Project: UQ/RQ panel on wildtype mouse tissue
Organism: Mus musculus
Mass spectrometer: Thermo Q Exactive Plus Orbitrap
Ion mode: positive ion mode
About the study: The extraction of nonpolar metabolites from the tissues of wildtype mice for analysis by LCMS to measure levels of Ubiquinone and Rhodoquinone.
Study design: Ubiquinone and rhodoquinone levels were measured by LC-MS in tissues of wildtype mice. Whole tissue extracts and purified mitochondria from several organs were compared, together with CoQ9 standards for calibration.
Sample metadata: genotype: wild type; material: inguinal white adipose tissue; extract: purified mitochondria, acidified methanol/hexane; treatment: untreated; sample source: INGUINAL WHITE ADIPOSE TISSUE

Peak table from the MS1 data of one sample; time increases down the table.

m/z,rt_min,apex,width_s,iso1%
949.690,9.21,1.4e4,3,-
713.443,9.21,1.4e4,12,-
879.602,9.22,2.3e4,1,-
751.529,9.22,2.1e4,4,-
619.436,9.22,1.5e4,8,-
700.557,9.22,1.4e4,7,-
942.718,9.22,1.3e4,3,-
615.483,9.22,1.4e4,34,-
774.583,9.22,1.8e4,15,-
617.469,9.22,1.6e4,7,-
601.464,9.23,1.5e4,3,-
629.500,9.23,1.4e4,4,-
863.628,9.24,1.8e4,2,-
785.577,9.24,1.4e4,3,-
717.552,9.24,1.3e4,5,-
649.443,9.24,1.8e4,13,-
811.573,9.25,1.8e4,5,-
690.527,9.25,1.5e4,4,-
704.510,9.25,1.5e4,1,-
929.687,9.25,1.3e4,2,-
942.708,9.25,1.8e4,6,-
819.592,9.25,1.7e4,6,-
713.445,9.25,1.5e4,8,-
730.422,9.25,1.4e4,2,-
840.658,9.25,1.4e4,6,-
799.584,9.25,1.4e4,6,-
610.633,9.26,4.9e4,2,-
686.433,9.26,3.7e4,30,-
613.614,9.26,3.0e4,11,-
939.727,9.26,3.0e4,9,58
879.622,9.26,2.2e4,1,-
727.458,9.26,2.1e4,24,-
857.662,9.26,1.8e4,14,-
792.589,9.26,1.7e4,3,-
905.624,9.26,1.6e4,1,-
887.695,9.26,1.6e4,2,-
786.590,9.26,1.4e4,3,-
899.751,9.26,2.2e4,4,-
836.580,9.26,1.7e4,6,-
890.660,9.26,1.4e4,1,-
610.618,9.26,4.7e4,1,-
916.680,9.26,1.8e4,3,-
732.549,9.26,1.8e4,2,-
862.600,9.26,1.3e4,2,-
767.536,9.27,1.6e4,4,-
914.734,9.27,1.7e4,7,-
792.573,9.27,1.6e4,1,-
601.469,9.27,1.5e4,3,-
777.584,9.27,1.4e4,8,-
855.631,9.27,1.3e4,6,-
934.862,9.27,2.1e4,1,-
813.613,9.27,1.7e4,5,-
791.543,9.27,1.8e4,3,-
951.691,9.27,1.4e4,2,-
864.640,9.27,1.3e4,7,-
677.478,9.28,1.6e4,6,-
811.559,9.28,1.6e4,2,-
666.463,9.28,1.5e4,4,-
648.477,9.28,1.4e4,2,-
915.694,9.28,2.9e4,2,-
841.680,9.28,2.2e4,6,-
945.726,9.28,1.9e4,3,-
927.706,9.28,1.8e4,4,-
877.723,9.28,1.6e4,1,-
656.523,9.28,1.4e4,10,-
693.473,9.28,1.3e4,2,-
738.532,9.28,1.3e4,2,-
677.492,9.28,1.6e4,1,-
819.601,9.28,1.5e4,2,-
774.576,9.28,1.4e4,2,-
886.719,9.28,1.9e4,1,-
858.665,9.28,1.5e4,3,-
673.525,9.29,1.5e4,3,-
760.577,9.29,1.5e4,5,-
726.458,9.29,2.4e4,6,-
927.721,9.29,1.9e4,1,68
967.700,9.29,1.7e4,3,-
629.502,9.29,1.6e4,1,-
811.574,9.29,1.5e4,3,-
928.717,9.29,1.4e4,5,-
610.633,9.29,4.9e4,2,-
791.554,9.30,1.3e4,1,-
801.593,9.30,1.6e4,5,-
949.681,9.30,1.4e4,1,-
901.704,9.30,1.3e4,2,-
793.595,9.30,1.7e4,2,-
837.580,9.30,1.6e4,2,-
951.701,9.30,1.5e4,1,-
746.556,9.30,1.4e4,2,-
619.437,9.30,1.3e4,8,-
934.882,9.30,2.4e4,5,-
767.527,9.31,1.9e4,4,-
905.618,9.31,2.6e4,5,-
710.514,9.31,2.2e4,10,-
927.704,9.31,1.8e4,1,-
677.479,9.31,1.6e4,5,-
889.661,9.31,2.6e4,5,-
925.720,9.31,2.0e4,2,-
649.445,9.31,1.8e4,13,-
657.513,9.31,1.3e4,2,-
601.463,9.32,1.4e4,2,-
886.706,9.32,2.3e4,10,-
762.553,9.32,1.5e4,2,-
792.587,9.32,1.7e4,9,-
836.578,9.32,1.7e4,6,-
797.546,9.32,1.5e4,3,-
903.754,9.32,1.4e4,3,-
630.620,9.32,1.8e4,2,-
796.526,9.32,1.7e4,8,-
884.686,9.33,3.6e4,28,-
938.720,9.33,3.0e4,10,-
931.679,9.33,2.7e4,8,-
934.881,9.33,2.3e4,11,-
879.602,9.33,2.2e4,2,-
916.676,9.33,2.1e4,3,-
887.709,9.33,2.1e4,1,-
899.744,9.33,2.0e4,1,-
927.720,9.33,1.7e4,2,-
643.518,9.33,1.6e4,12,-
744.579,9.33,1.5e4,8,-
786.583,9.33,1.4e4,1,-
647.461,9.33,1.4e4,2,-
814.641,9.33,1.3e4,5,-
862.605,9.33,1.3e4,7,-
639.617,9.33,1.3e4,3,-
881.644,9.33,3.3e4,28,-
730.563,9.33,2.1e4,25,-
702.535,9.33,1.9e4,2,-
945.723,9.33,1.8e4,2,-
791.554,9.33,1.4e4,1,-
629.500,9.33,1.4e4,3,-
793.581,9.33,1.7e4,2,-
753.519,9.34,1.6e4,2,-
601.461,9.34,1.5e4,1,-
700.557,9.34,1.4e4,15,-
767.539,9.35,1.5e4,1,-
796.543,9.35,1.4e4,1,-
746.561,9.35,1.4e4,4,-
890.664,9.35,1.3e4,6,-
648.467,9.35,1.4e4,6,-
601.472,9.35,1.4e4,1,-
610.617,9.36,4.3e4,1,-
863.622,9.36,1.9e4,8,-
944.714,9.36,1.8e4,6,-
617.476,9.36,1.7e4,1,-
717.550,9.36,1.4e4,8,-
818.596,9.36,1.3e4,3,-
887.692,9.36,1.9e4,5,-
791.542,9.36,1.7e4,4,-
819.588,9.36,1.6e4,3,-
617.469,9.36,1.9e4,20,-
630.621,9.36,1.6e4,6,-
610.632,9.36,4.8e4,3,-
836.585,9.36,1.7e4,4,-
842.676,9.36,1.5e4,11,-
732.550,9.37,1.9e4,7,-
605.419,9.37,1.8e4,17,-
785.573,9.37,1.7e4,6,-
855.630,9.37,1.4e4,6,-
673.537,9.37,1.4e4,4,-
799.583,9.37,1.3e4,1,-
861.595,9.37,2.1e4,9,-
916.690,9.37,2.0e4,2,-
748.551,9.37,1.8e4,15,-
927.710,9.37,1.8e4,2,-
811.563,9.37,1.8e4,9,-
905.614,9.37,1.7e4,2,-
929.693,9.37,1.4e4,3,-
767.530,9.37,1.8e4,13,-
935.887,9.37,1.7e4,23,-
796.547,9.37,1.5e4,1,76
638.617,9.37,2.3e4,2,-
753.511,9.37,1.7e4,5,48
793.576,9.37,1.6e4,1,-
721.502,9.37,1.5e4,7,-
760.579,9.38,1.7e4,8,-
914.732,9.38,1.7e4,9,-
872.766,9.38,2.1e4,5,-
931.683,9.38,2.0e4,3,-
857.669,9.38,1.7e4,1,-
791.551,9.38,1.6e4,1,-
666.463,9.38,1.5e4,21,-
905.629,9.38,1.4e4,2,-
965.712,9.38,1.4e4,7,-
928.715,9.38,1.3e4,2,-
879.596,9.38,2.2e4,4,-
726.456,9.38,2.2e4,21,-
837.592,9.38,1.8e4,4,-
877.728,9.38,1.8e4,6,-
814.646,9.38,1.5e4,3,-
774.584,9.38,1.5e4,8,-
638.610,9.38,2.2e4,2,-
601.463,9.39,1.6e4,2,-
744.579,9.39,1.6e4,14,-
762.562,9.39,1.3e4,1,-
601.459,9.39,1.7e4,1,-
879.622,9.39,1.6e4,2,-
939.711,9.40,2.3e4,1,-
647.465,9.40,1.4e4,5,-
732.560,9.40,2.0e4,4,-
